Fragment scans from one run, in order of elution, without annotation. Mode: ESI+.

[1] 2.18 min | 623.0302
233.0892 547
248.9742 766
297.1022 561
342.0802 985
347.2540 492
351.9705 410
365.7822 999
384.8699 315
404.7989 315
415.8271 356
416.0176 684
422.7914 643
422.9263 383
437.9246 561
442.9514 657
473.1135 506
476.0061 876
478.9118 725
504.9700 643
516.7001 492
540.0054 547
558.0029 739
567.7255 383
583.3618 424
602.5141 520

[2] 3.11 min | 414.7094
84.0427 112
86.0920 245
101.0717 159
120.0796 115
131.1148 154
132.1260 92
148.0604 237
157.1208 91
185.0925 101
195.0722 116
200.1375 129
213.0861 209
213.1572 115
214.1613 98
225.1194 234
230.1124 90
241.0791 238
242.1505 999
243.1545 152
258.1109 139
259.0909 152
286.8115 116
341.1433 124
341.2173 412
342.2239 120
374.1160 124
375.1173 107
407.1615 126

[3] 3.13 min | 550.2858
84.0416 123
86.0932 115
87.0588 121
136.0738 332
157.0996 134
158.1328 115
182.0786 113
185.0885 119
185.1277 340
187.1481 132
189.0701 121
203.1033 999
204.1030 373
233.1621 117
244.1270 117
297.0337 117
304.1884 121
330.9553 123
333.0632 121
334.1611 223
338.9783 115
364.0128 147
366.1676 163
367.6932 141
464.0860 145
496.7579 126
506.4764 156
512.8351 113

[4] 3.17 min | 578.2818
109.0653 76
121.0378 90
136.0746 317
137.0739 80
142.0721 103
147.0359 96
185.1275 234
231.0976 999
231.1371 130
231.1690 91
232.1003 143
253.0651 91
261.1190 163
270.1086 81
286.1316 87
286.1686 86
298.2201 87
318.0401 99
319.1506 81
332.7585 86
347.1502 84
373.1177 83
389.0027 93
410.2319 86
432.9635 89
441.1333 86
454.8358 81
519.7272 83

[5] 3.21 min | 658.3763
85.9622 166
136.0767 154
173.1357 152
217.1176 327
217.1531 184
225.1283 154
229.1160 258
231.0975 999
232.1049 147
233.0799 145
242.1508 361
298.1419 191
311.1720 387
316.1539 573
329.1857 529
396.2551 163
401.2262 173
411.2275 269
414.2706 334
424.2520 396
429.2365 269
431.2368 157
433.0129 177
442.2649 186
504.1837 147
582.9629 147
601.2798 163
658.3751 205

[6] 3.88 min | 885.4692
130.0661 114
187.0990 108
203.0966 91
234.0795 91
300.1520 999
300.2074 118
301.1537 136
302.1599 128
330.2177 99
342.0689 101
359.3024 122
364.0125 93
415.2798 95
455.2597 139
472.2402 97
473.2358 105
510.2903 236
511.2900 147
530.8567 97
559.3212 101
569.9201 114
586.3419 130
586.3804 141
613.3745 99
657.3748 99
658.3894 110
792.1685 101
872.5822 93

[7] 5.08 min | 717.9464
85.0635 118
127.9013 141
210.1399 112
252.1145 107
318.2000 142
337.2495 416
345.8667 107
372.2970 133
412.2829 870
413.2871 450
414.2993 195
430.2950 999
431.2985 506
448.3059 497
448.3734 114
449.3082 435
466.3192 519
467.3199 234
468.2451 120
468.3183 112
485.2902 276
485.7862 214
486.2881 163
488.3017 519
489.2990 163
504.2649 961
505.2691 272
508.2679 116

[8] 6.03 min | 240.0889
99.0411 93
102.0448 105
128.1374 105
137.0447 112
143.0525 95
144.9967 87
153.0475 87
154.0702 120
160.0911 95
165.1251 87
166.0604 175
168.0792 92
171.0108 120
173.0287 87
179.0576 200
179.0816 97
180.0638 337
183.0563 97
192.0669 122
193.0730 999
193.1112 140
194.0832 931
195.0880 158
197.0691 120
197.1886 107
201.1215 93
203.8766 90
213.1299 103

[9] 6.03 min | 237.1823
76.8823 55
81.0652 203
84.9553 145
94.0606 122
124.0747 76
125.0554 114
129.0480 119
130.0753 143
137.0912 160
147.9389 102
149.0604 145
154.9395 81
156.8855 93
166.0690 153
167.0710 126
178.8981 122
179.0584 496
180.0699 260
183.0698 134
185.0060 181
192.0685 155
193.0737 494
194.0829 999
207.0600 134
226.0752 86

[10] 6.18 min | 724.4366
107.0795 59
119.0863 119
137.0563 66
251.0486 45
309.1663 61
310.2375 46
313.1811 59
313.3113 47
337.2044 60
367.1598 60
434.8975 53
437.1942 999
437.4090 57
438.1957 418
438.2676 66
439.2036 111
440.8747 54
445.1338 62
448.7815 76
471.0319 60
471.1527 49
485.1483 55
521.0652 53
535.2399 50
573.1235 73
581.3952 51
597.0959 46
627.5554 46

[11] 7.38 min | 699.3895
142.9455 159
145.0566 133
147.0722 150
153.1224 139
184.0709 968
189.1440 122
249.1248 166
272.0659 122
305.2051 122
315.1046 243
333.1105 137
357.2259 133
370.1291 148
387.2181 124
390.2900 133
407.2763 489
415.1263 130
418.9950 155
421.2521 126
429.1341 126
431.3151 141
448.2974 159
502.0576 155
503.2413 219
503.3232 175
553.3346 228
611.3633 130
699.3925 999

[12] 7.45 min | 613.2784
66.9536 82
69.9251 84
171.0083 81
205.0108 102
212.1387 91
233.2231 84
274.0995 81
279.1610 88
290.2252 111
293.1652 77
298.9969 77
301.1396 388
317.1195 102
321.1678 85
326.0810 85
333.2433 85
333.2886 88
335.0655 105
335.1250 999
335.2200 182
336.1268 162
337.2070 102
338.1764 100
343.1034 84
346.0294 90
347.2544 85
365.2202 102
610.3272 84

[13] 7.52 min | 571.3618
84.9573 63
124.9978 67
131.0340 65
149.0209 999
150.0243 126
168.0373 70
185.9999 70
201.0965 57
205.0855 230
218.8766 75
242.1129 87
263.2310 58
279.1587 294
280.1619 62
281.7278 57
291.1910 126
291.2271 246
293.2086 518
294.2083 175
297.1028 58
297.2365 121
301.1415 662
301.2113 77
302.1451 178
304.9834 56
315.1916 60
333.2345 65
415.0906 60

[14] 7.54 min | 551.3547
149.0206 97
156.1471 99
186.0921 100
191.1740 95
205.0850 93
217.0718 90
255.2365 102
263.1923 99
274.1853 85
277.2095 242
278.2156 86
279.2112 137
291.9246 107
301.1367 192
302.1436 104
319.2402 88
323.1768 93
328.1810 104
341.2138 99
360.2272 100
365.4258 137
379.1737 254
380.1742 133
387.0225 95
410.2411 97
429.2872 99
534.5284 105
551.3552 999

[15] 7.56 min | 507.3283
81.0689 113
95.0815 147
107.0835 185
119.0475 115
135.1154 255
137.0565 107
153.1258 414
156.0750 94
165.0564 116
171.1362 147
171.1696 112
176.8041 131
184.0746 96
192.0366 94
226.0482 121
234.1621 105
243.1408 96
254.1451 94
259.1190 102
265.2472 104
279.1903 94
280.2250 110
301.1438 124
302.1400 97
413.1932 96
447.2885 120
463.2614 96
507.3314 999

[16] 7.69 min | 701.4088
89.0529 48
124.9990 129
129.0536 50
133.0782 54
138.1313 55
144.0743 97
166.0946 49
169.0435 53
172.0678 52
184.0724 879
199.1714 57
200.1754 73
221.1525 48
239.1615 97
257.3012 51
261.1063 56
315.1053 240
321.2387 66
323.2430 51
335.2872 57
357.2065 53
405.2791 62
409.2927 320
410.2871 108
503.2486 135
531.2783 90
555.3505 196
701.4080 999

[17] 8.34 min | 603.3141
133.0899 209
210.0710 135
235.1396 130
242.8496 135
251.1625 159
254.1039 207
261.2159 125
263.1627 149
265.1048 128
265.1728 142
268.2340 125
278.2222 125
304.2549 156
305.2535 125
320.2211 132
321.2345 209
323.2268 137
332.2228 149
333.1292 130
377.2731 125
377.3030 144
433.2335 132
506.2180 128
586.3868 149
596.3881 161
600.4678 144
601.3958 193
603.3116 999

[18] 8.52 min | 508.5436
110.0642 132
125.0688 150
137.0588 116
139.0253 116
142.0984 118
165.1150 168
180.8925 127
181.9742 116
186.1082 132
189.0840 134
195.0786 132
198.9989 120
224.0174 114
229.0105 132
237.1126 116
256.2585 159
256.3075 118
270.3214 134
284.2019 116
301.0075 127
310.2510 120
315.1862 116
335.1273 118
336.1980 123
364.2863 118
429.3156 116
453.2820 175
508.5488 999

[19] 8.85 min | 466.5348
64.9758 123
124.1147 121
124.9977 101
172.0862 99
174.9955 107
175.2190 84
184.0718 109
185.0061 92
187.1075 84
188.0707 150
191.1396 103
208.1162 99
221.9663 93
236.9902 86
237.1402 84
240.0509 121
251.2016 115
270.3181 88
281.0007 107
288.0484 86
295.1391 103
304.0604 125
359.2767 84
396.3731 119
407.2787 92
429.4062 86
448.2683 95
466.5336 999

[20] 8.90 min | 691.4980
116.0712 75
133.0878 52
142.9435 47
167.0751 49
184.0739 142
185.0795 48
191.0355 44
246.9997 56
273.1201 45
319.0877 53
322.2843 44
336.7127 47
338.2355 47
351.2476 67
363.2589 58
363.2926 71
368.9188 66
378.3365 45
383.2209 64
385.4016 57
391.3337 53
408.2669 45
418.2924 53
449.2840 50
469.0723 46
602.7404 58
671.5240 45
691.4968 999

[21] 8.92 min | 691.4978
114.1368 83
132.0806 88
135.0788 79
172.1099 90
173.1337 70
184.0739 339
205.0339 77
207.0654 71
207.1227 65
219.1768 83
265.1729 72
271.2180 67
273.1200 69
277.2186 73
335.2115 76
342.7800 65
344.1209 70
347.2068 78
349.1837 71
349.2766 72
352.1318 71
389.1685 70
393.2968 92
403.3256 73
441.2849 94
466.3295 83
473.2098 72
691.4965 999

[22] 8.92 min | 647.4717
132.9868 97
133.0992 89
169.1912 106
206.1540 89
250.2499 101
254.0756 92
269.1008 99
277.1723 106
322.0915 99
335.1764 161
335.2558 113
336.1256 123
337.1103 96
347.2660 92
349.2671 175
350.9764 92
351.1999 111
351.2581 125
363.2508 202
378.3242 91
404.1803 97
415.1840 113
471.3092 186
539.7390 99
552.4525 94
645.4612 92
645.5356 92
647.4705 999

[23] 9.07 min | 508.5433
84.0398 134
89.0566 122
110.0663 105
125.0776 105
150.0596 92
169.0745 102
177.1609 87
179.1455 110
191.1560 122
236.0882 95
256.2679 164
257.2671 182
268.2922 98
277.1750 105
282.2849 111
284.2877 221
309.2858 89
345.0316 113
354.9867 92
381.3336 163
401.3392 100
449.2745 97
449.3714 100
465.0374 92
473.2219 92
486.2437 95
492.5562 143
508.5445 999

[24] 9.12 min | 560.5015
107.0795 130
124.0815 126
125.0932 139
142.9456 141
159.1168 148
181.1064 141
209.0837 115
235.0876 117
265.2178 126
274.1784 128
280.2248 115
281.1439 133
295.1186 113
305.0942 119
309.2049 148
354.3317 146
385.1667 113
393.3396 115
415.3737 155
436.1672 113
469.3470 155
491.3549 155
515.4137 139
516.2850 126
519.3790 197
539.1656 115
543.1887 150
560.5024 999

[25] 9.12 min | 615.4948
87.0458 131
89.0529 110
95.0853 109
97.0962 105
134.0869 144
169.1521 100
184.0691 112
188.9992 102
204.1180 135
221.1349 100
255.0869 116
275.1139 100
280.8207 119
283.1874 110
303.1945 138
306.1749 105
306.2132 98
307.2332 105
311.1619 100
319.1262 133
321.2354 161
334.3090 110
335.1309 130
345.2644 103
349.2503 121
518.0706 123
573.4190 100
615.4974 999

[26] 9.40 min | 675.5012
208.1335 85
238.1055 86
240.2050 107
241.9890 88
290.1203 98
291.2217 88
308.2272 86
324.1743 88
336.2783 88
337.2012 107
347.2858 100
347.3583 93
363.1908 101
373.2451 86
375.2756 96
379.3220 107
391.3186 88
399.3350 85
421.3301 110
429.2498 96
438.1873 85
563.4009 85
637.3942 90
671.9918 113
673.3787 86
673.5024 120
673.5765 96
675.5013 999

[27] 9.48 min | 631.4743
101.0653 188
105.0711 223
133.0898 198
157.0973 172
160.0183 195
181.0503 175
199.2037 188
207.1310 182
211.1324 172
241.9024 198
251.0268 185
301.1421 290
305.2130 179
321.2387 207
331.2089 198
349.2916 217
351.2963 233
385.9045 227
390.3100 195
403.3130 182
409.3313 239
413.2133 191
433.3241 185
435.3126 191
457.3242 201
536.1330 175
545.2059 204
631.4765 999

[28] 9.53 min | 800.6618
125.0688 137
177.1213 152
184.0708 999
185.0764 128
186.0702 119
204.0897 134
205.0990 115
210.9938 154
227.2028 128
258.9205 134
261.0872 124
264.2664 414
291.1295 119
328.2238 128
356.3739 130
417.3472 121
439.2072 119
472.1763 121
485.0218 143
486.1738 141
487.1912 147
522.6096 137
548.5016 206
602.5848 518
603.5897 353
620.5958 202
622.6111 169
797.5612 126

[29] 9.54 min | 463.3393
85.0983 749
109.0983 999
123.0517 618
124.0925 642
197.0659 726
223.0574 618
225.1106 606
237.0973 690
242.2816 737
251.1748 761
267.0889 618
274.1915 761
275.2491 654
276.7814 749
278.1357 773
283.1773 654
307.2715 618
311.0637 666
339.1676 690
361.2687 618
399.3626 654
415.2786 714
417.2677 666
419.3044 702
425.2436 868
433.2495 690
461.3312 916
461.4054 618

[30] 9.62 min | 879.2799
95.0815 27
162.0718 32
171.1332 26
172.1175 27
184.0800 27
219.1001 28
305.9816 30
324.0276 25
386.4476 36
395.1672 31
398.1681 31
431.3528 28
438.5078 26
440.9588 36
441.2594 25
443.2827 32
471.1065 999
471.1853 27
472.1082 208
473.1024 467
474.1047 83
474.1784 26
475.0995 42
495.5854 25
503.3150 24
603.5289 33
714.5374 30
780.5618 25

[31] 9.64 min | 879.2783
116.0453 39
172.1160 105
268.0052 78
286.0480 43
305.9854 59
339.2336 40
341.1657 47
352.2879 40
373.3103 40
383.3510 48
433.3199 76
471.1047 999
472.1089 294
473.1024 522
474.1090 116
475.0974 146
511.3783 42
541.3234 41
559.3599 55
605.5370 75
625.5807 42
682.5133 71
691.6575 45
741.5515 49
824.4888 41
839.6258 40
875.5643 43
877.7056 43

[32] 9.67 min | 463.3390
95.0852 593
108.0691 564
109.1027 534
110.0578 574
110.1016 564
119.0820 584
124.0826 682
127.0730 633
137.0540 623
154.0746 544
162.9077 485
165.1072 494
179.0789 653
196.1348 554
215.0989 692
242.2837 554
256.1290 485
266.1442 593
305.2432 494
364.2897 505
372.2928 514
399.8073 494
403.2008 633
404.1713 514
418.8524 603
419.3374 584
460.1889 544
461.3615 999

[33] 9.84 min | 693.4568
104.1097 95
109.0947 107
124.9979 115
143.1027 106
179.1512 104
227.1990 150
266.1741 95
299.3205 103
323.1662 91
337.2088 91
364.2906 95
366.2737 89
367.3206 101
377.2887 94
385.3234 101
392.3159 97
398.3351 97
410.2573 92
416.2701 89
421.1633 120
424.3307 100
505.3511 141
549.4865 137
550.4851 101
690.4566 112
691.4130 94
691.5146 241
693.4588 999

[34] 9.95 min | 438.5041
81.0670 209
93.0666 134
95.0872 168
97.0571 141
101.0681 141
102.0690 129
111.0424 125
113.0941 127
124.0815 129
140.1408 148
149.1319 143
151.0622 150
152.9911 161
160.0083 125
161.1266 125
167.0234 129
179.1456 154
184.8845 141
185.0115 152
209.0997 157
213.0546 127
243.2243 127
287.2629 148
294.3474 152
311.1515 152
372.8764 145
410.1279 150
438.5020 999

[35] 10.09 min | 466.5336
83.0821 47
118.0852 44
149.1323 47
163.1080 46
167.1413 45
171.0963 53
171.1171 50
184.0714 50
214.2492 81
215.2503 43
230.2389 44
242.2806 90
244.2820 44
254.2489 52
267.0819 45
284.2985 58
300.2520 43
302.1702 45
364.9383 50
377.2927 91
388.2735 44
405.2881 103
421.2270 57
423.3307 59
424.3205 50
425.3042 47
447.3881 57
466.5339 999

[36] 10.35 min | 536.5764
101.0673 130
110.1019 158
113.0563 125
123.1115 121
124.0883 132
127.1047 154
133.0946 121
179.1086 125
193.1016 147
252.0865 134
264.2697 169
268.2863 125
278.1162 147
282.2799 151
282.3155 149
305.2405 121
309.8174 221
316.7874 123
335.2552 123
363.2784 121
459.4058 171
475.3310 141
487.4552 136
495.4089 128
521.4113 143
533.3994 132
534.4184 123
536.5758 999

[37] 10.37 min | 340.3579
88.0718 115
95.0796 64
97.0650 92
100.1145 80
109.0984 70
121.0994 60
122.0990 63
123.1128 58
125.0779 56
125.0935 65
138.1292 57
161.0991 56
170.0896 62
175.0588 53
184.0680 53
184.2016 53
211.0403 55
215.0878 55
250.1335 54
255.1699 54
263.2343 54
274.1788 59
282.1752 59
284.2885 104
296.2984 55
321.0720 54
338.3610 71
340.3591 999

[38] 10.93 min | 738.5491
111.1198 133
119.0884 152
143.8356 145
164.0106 171
184.0752 355
185.0733 130
203.1752 186
255.2485 169
260.1671 234
277.1350 159
339.2001 152
343.1360 150
369.2040 133
387.1662 152
399.1595 145
407.2340 188
428.2036 145
435.3492 133
456.4015 145
576.5355 142
586.4720 135
602.5090 193
603.5341 138
734.9936 152
735.5229 142
736.4883 142
736.5308 224
738.5491 999

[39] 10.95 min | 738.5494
101.0631 102
112.0818 99
125.0645 102
164.0048 97
184.0717 355
217.0747 107
246.1411 107
259.0487 90
289.1868 100
314.2873 116
324.1065 133
332.2156 92
341.3093 92
345.1613 116
365.2205 93
381.2410 90
387.3666 95
413.2985 92
459.3672 99
461.1284 92
493.2519 102
508.2595 99
597.4846 166
600.5020 123
601.5162 102
736.5212 151
736.5658 154
738.5510 999

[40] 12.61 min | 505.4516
88.0736 100
100.0824 73
117.0559 82
167.1441 90
170.1566 75
208.2193 77
215.0728 78
221.0106 78
236.8799 101
238.2586 87
243.1652 81
244.8761 78
256.2626 999
256.3045 96
256.9919 75
257.2597 118
284.2977 737
285.3015 100
298.3088 104
332.8167 81
343.1768 82
376.4543 75
393.4300 106
445.4568 76
457.3601 120
461.2813 87
467.9008 82
503.3477 105

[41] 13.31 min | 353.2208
107.0590 71
124.0831 134
128.0632 88
131.0584 211
147.9680 81
148.0861 907
148.1180 76
149.0927 125
150.0889 74
156.9748 71
166.1024 88
169.0384 79
172.0805 146
182.9086 71
184.0783 72
185.0737 63
189.1121 202
213.1160 62
229.9409 65
230.0947 67
230.1395 999
230.1773 102
231.1395 229
232.1406 67
245.2560 67
254.1397 194
267.1800 96
305.2540 74

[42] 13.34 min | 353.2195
104.1055 63
124.0852 192
148.0857 797
149.0885 85
150.0913 56
159.0842 54
168.8679 57
172.0916 107
172.1227 55
184.0704 133
188.8544 53
202.1038 65
210.7541 50
213.1093 56
215.1166 51
230.1395 999
231.1232 159
231.1432 264
232.1254 72
232.1453 77
236.1066 51
254.1385 111
255.1123 70
255.1384 57
256.1324 52
272.1677 74
285.8563 50
295.2928 54

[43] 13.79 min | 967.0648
83.0152 107
118.9953 84
147.9438 84
161.9780 76
168.9505 110
274.9590 81
287.0035 87
287.9303 79
319.0089 95
329.0850 85
392.8942 85
459.1239 76
461.0468 79
534.1923 101
724.9570 79
731.3345 79
778.3058 75
786.7132 84
803.3535 79
805.4733 73
858.0475 87
867.3011 102
879.8561 75
911.6954 117
922.0096 999
923.0031 221
924.0213 87
925.0078 92

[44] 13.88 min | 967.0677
85.0580 76
181.1252 81
287.1989 59
339.0799 59
391.4693 60
447.2252 67
473.2697 63
620.8467 73
663.7161 65
683.1678 78
750.9945 70
772.5882 71
785.4261 86
794.6111 111
856.8837 62
863.8745 78
872.5546 51
917.2198 106
920.1660 79
922.0088 999
922.1130 190
922.1545 87
922.2293 62
922.4104 92
923.0078 360
923.9928 79
924.0774 51
924.9961 54

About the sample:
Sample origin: Pseudomonas aeruginosa
Mass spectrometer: maXis
Strain: PAO1
Treatment: bicarbonate
Data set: Bicarbonate and Pseudomonas 3D
Tags: 3D Microbial culture
